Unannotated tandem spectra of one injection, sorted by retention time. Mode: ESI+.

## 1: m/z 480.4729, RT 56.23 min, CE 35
294.3486, 35%
309.3268, 49%
393.1794, 43%
397.2896, 39%
437.1153, 38%
444.5141, 40%
445.1353, 95%
462.2813, 64%
463.3076, 100%
470.8764, 43%

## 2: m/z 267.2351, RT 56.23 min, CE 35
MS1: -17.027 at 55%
108.9443, 11%
122.9947, 24%
169.1539, 15%
209.0411, 59%
211.0446, 13%
231.1436, 22%
234.9763, 13%
249.1249, 100%
250.0692, 14%
250.8804, 15%

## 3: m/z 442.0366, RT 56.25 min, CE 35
253.0750, 27%
267.7737, 52%
295.3540, 37%
309.2555, 26%
383.2565, 41%
396.1915, 26%
400.3545, 37%
423.2983, 100%
424.3156, 84%
425.3538, 28%

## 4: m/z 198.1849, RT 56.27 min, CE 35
69.0017, 52%
80.9335, 62%
82.9360, 100%
93.0179, 53%
94.9746, 47%
106.9568, 70%
111.1127, 33%
114.0739, 39%
121.0576, 56%
180.1224, 33%

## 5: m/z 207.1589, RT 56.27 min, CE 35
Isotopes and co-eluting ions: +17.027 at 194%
88.9931, 23%
132.9557, 59%
145.0412, 39%
149.0750, 2%
150.9412, 100%
165.0261, 3%
178.9435, 2%
189.1720, 8%

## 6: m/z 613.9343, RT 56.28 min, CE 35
272.1276, 43%
320.9114, 34%
397.0112, 22%
481.3408, 29%
532.6715, 66%
555.2177, 31%
564.9996, 100%
567.5579, 52%
586.5163, 36%
595.3051, 55%

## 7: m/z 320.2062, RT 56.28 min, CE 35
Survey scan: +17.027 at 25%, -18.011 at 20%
97.0092, 11%
113.1123, 10%
126.9430, 22%
185.0556, 17%
226.9577, 12%
243.1612, 11%
285.0957, 26%
288.8406, 11%
302.0927, 29%
302.9476, 100%

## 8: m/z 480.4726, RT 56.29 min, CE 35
350.2151, 17%
352.9616, 19%
398.8579, 15%
420.7393, 14%
423.2775, 14%
434.2356, 15%
445.1072, 38%
453.2318, 14%
462.2339, 100%
463.0712, 30%

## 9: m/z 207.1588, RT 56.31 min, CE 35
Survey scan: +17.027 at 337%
89.0166, 23%
107.0641, 2%
133.0857, 49%
145.0148, 33%
150.9972, 100%
165.0830, 4%
189.0809, 10%
190.9592, 2%

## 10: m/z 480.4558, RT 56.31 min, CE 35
378.1847, 26%
409.3244, 10%
417.3271, 13%
420.8285, 26%
423.3300, 35%
435.2024, 12%
436.3033, 16%
445.2299, 23%
462.2680, 40%
463.1573, 100%

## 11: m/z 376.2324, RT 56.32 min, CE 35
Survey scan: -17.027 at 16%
169.1658, 15%
209.0141, 16%
269.0518, 14%
313.1367, 28%
330.1405, 14%
331.1467, 25%
340.0575, 23%
341.1498, 75%
358.2858, 100%
359.0012, 91%

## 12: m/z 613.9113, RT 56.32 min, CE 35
234.1218, 31%
255.0887, 33%
295.2569, 62%
313.8777, 29%
330.9880, 38%
445.3373, 49%
551.4923, 41%
578.0377, 35%
596.0517, 41%
597.2437, 100%

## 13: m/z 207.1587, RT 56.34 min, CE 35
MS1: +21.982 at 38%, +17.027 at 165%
88.9848, 23%
119.1226, 3%
132.9037, 47%
145.0978, 40%
151.0131, 100%
179.1658, 2%
189.0935, 6%
190.9759, 3%

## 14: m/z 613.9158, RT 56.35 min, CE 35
221.2138, 46%
414.4182, 47%
501.4859, 49%
529.4266, 60%
538.1237, 63%
582.1736, 100%
593.3527, 75%
595.1903, 52%
597.2436, 68%
599.4672, 40%

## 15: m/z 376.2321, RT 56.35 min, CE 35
245.0416, 16%
313.2831, 22%
314.1722, 18%
316.2741, 19%
317.3652, 21%
327.2097, 46%
341.1870, 38%
348.2272, 16%
358.2506, 83%
358.9389, 100%

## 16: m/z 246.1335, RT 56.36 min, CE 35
169.1151, 6%
204.9520, 18%
229.1279, 100%

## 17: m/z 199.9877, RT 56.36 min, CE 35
83.0828, 3%
84.0821, 3%
108.0405, 2%
111.0635, 3%
112.0917, 3%
121.0496, 2%
158.9613, 100%
181.0743, 2%
182.0549, 4%
183.1497, 3%

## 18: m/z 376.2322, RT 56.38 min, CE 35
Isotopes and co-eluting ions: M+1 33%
182.9259, 13%
313.1743, 10%
331.8209, 15%
333.1925, 16%
339.9601, 15%
340.9460, 64%
344.7901, 13%
357.1757, 17%
358.2655, 100%
359.1709, 34%

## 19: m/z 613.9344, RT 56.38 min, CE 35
223.1261, 31%
381.2712, 19%
459.7333, 16%
469.4325, 100%
482.1436, 30%
528.3271, 14%
540.0814, 31%
567.1064, 21%
594.8322, 17%
596.6905, 29%

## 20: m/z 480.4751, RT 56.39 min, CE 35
277.0714, 19%
287.1519, 22%
314.0463, 34%
350.2744, 40%
392.0435, 27%
419.3345, 21%
423.2987, 34%
434.2505, 45%
444.2492, 36%
462.2720, 100%

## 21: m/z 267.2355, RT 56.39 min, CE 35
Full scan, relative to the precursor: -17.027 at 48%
109.1011, 12%
111.0897, 7%
123.0767, 16%
168.8976, 15%
193.1065, 10%
209.0970, 31%
235.1215, 7%
249.1378, 100%
250.1559, 18%
251.0504, 15%

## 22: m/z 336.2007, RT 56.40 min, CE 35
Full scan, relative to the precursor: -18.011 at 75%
114.9313, 12%
123.0703, 10%
149.0144, 8%
168.8804, 12%
247.2126, 7%
251.2065, 25%
255.0044, 8%
283.2670, 15%
318.0687, 100%
318.9394, 35%

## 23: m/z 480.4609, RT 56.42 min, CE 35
237.1053, 20%
295.3138, 18%
353.2687, 15%
393.4524, 22%
413.1503, 26%
423.1680, 35%
438.9080, 35%
444.8117, 21%
462.2215, 100%
463.1709, 57%

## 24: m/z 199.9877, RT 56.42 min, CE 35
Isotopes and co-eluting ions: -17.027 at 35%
83.0105, 4%
83.9744, 5%
94.0099, 3%
96.0603, 3%
111.0651, 3%
120.9505, 3%
121.9666, 5%
158.9981, 100%
182.1067, 3%
183.0992, 6%

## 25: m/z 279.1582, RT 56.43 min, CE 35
149.0287, 40%
167.0113, 12%
193.0058, 19%
204.7655, 100%
221.1924, 31%
233.1335, 12%
235.0803, 22%
238.0008, 11%
261.1505, 34%
262.7594, 12%

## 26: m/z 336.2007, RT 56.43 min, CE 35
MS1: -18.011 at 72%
114.9786, 11%
122.9927, 14%
152.9085, 13%
251.2443, 13%
276.2864, 16%
278.1321, 14%
290.0873, 11%
300.7813, 23%
318.1174, 100%
319.0724, 32%

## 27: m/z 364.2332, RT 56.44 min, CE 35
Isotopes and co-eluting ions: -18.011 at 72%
137.0104, 12%
219.0753, 9%
241.0959, 9%
292.0505, 10%
301.0565, 16%
322.9008, 9%
328.3356, 23%
329.2205, 7%
346.2901, 100%
347.2989, 10%

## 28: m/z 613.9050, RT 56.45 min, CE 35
223.0732, 63%
276.2291, 39%
309.1515, 46%
313.1266, 31%
423.4509, 33%
525.4212, 100%
529.3382, 47%
556.0886, 60%
578.0060, 84%
595.9732, 63%

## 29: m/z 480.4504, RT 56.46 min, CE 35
293.2702, 39%
392.0477, 52%
393.2700, 40%
420.0265, 65%
420.7257, 35%
433.8542, 39%
438.8795, 44%
445.1894, 48%
462.1218, 100%
463.0046, 56%

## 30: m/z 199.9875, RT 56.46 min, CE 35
96.0704, 2%
97.0964, 3%
98.0936, 4%
108.0172, 2%
110.9449, 3%
158.9244, 100%
181.2215, 2%
182.1106, 2%
183.0237, 3%

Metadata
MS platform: LTQ-FT (Thermo Fisher Scientific)
This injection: a blank or control run
Project: LC-MS analysis of parsley
